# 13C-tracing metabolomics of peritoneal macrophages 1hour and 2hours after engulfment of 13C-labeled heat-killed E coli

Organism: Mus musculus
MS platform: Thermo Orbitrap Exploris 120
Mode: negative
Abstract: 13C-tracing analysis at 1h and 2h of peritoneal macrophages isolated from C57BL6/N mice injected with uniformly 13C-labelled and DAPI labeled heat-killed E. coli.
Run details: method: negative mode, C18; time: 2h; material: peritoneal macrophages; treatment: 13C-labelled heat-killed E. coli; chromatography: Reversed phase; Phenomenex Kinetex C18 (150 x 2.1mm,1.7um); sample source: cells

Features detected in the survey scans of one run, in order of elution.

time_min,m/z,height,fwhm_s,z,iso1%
2.04,225.025,1.6e5,1,-,-
2.04,312.117,1.0e5,3,-,-
2.04,301.202,9.1e4,4,-,-
2.04,411.161,7.2e4,2,-,-
2.04,375.277,3.2e5,2,-,-
2.04,283.192,2.3e5,3,-,-
2.04,213.186,6.9e4,3,-,-
2.05,311.117,4.8e5,13,-,-
2.05,395.239,1.8e5,7,-,-
2.05,321.211,1.6e5,2,-,-
2.05,491.360,7.9e4,1,-,-
2.05,425.258,4.2e5,1,-,-
2.05,389.292,4.0e5,6,-,-
2.05,351.221,1.6e5,2,-,-
2.05,393.312,1.1e5,2,-,-
2.05,373.278,1.1e5,4,-,-
2.05,472.258,9.7e4,2,-,-
2.05,385.307,9.6e4,2,-,-
2.05,808.512,9.5e4,2,-,-
2.05,425.213,6.8e4,4,-,-
2.05,422.150,2.3e5,5,-,-
2.05,248.080,1.4e5,4,-,-
2.05,191.108,1.3e5,4,-,-
2.05,343.231,1.1e5,4,-,-
2.05,778.560,9.4e4,10,-,-
2.06,395.245,4.7e5,1,1,25
2.06,375.308,2.9e5,9,-,-
2.06,804.576,2.7e5,6,-,-
2.06,945.510,2.6e5,7,2,136
2.06,431.220,2.0e5,1,-,-
2.06,919.458,1.1e5,2,-,-
2.06,490.281,9.5e4,2,-,-
2.06,297.244,9.1e4,9,-,-
2.06,911.460,3.9e5,2,2,101
2.06,195.139,2.9e5,1,-,-
2.06,443.224,1.6e5,4,-,-
2.06,787.926,1.2e5,3,-,-
2.06,417.090,1.2e5,14,-,-
2.06,513.310,1.0e5,2,-,-
2.07,903.464,5.2e5,2,2,96
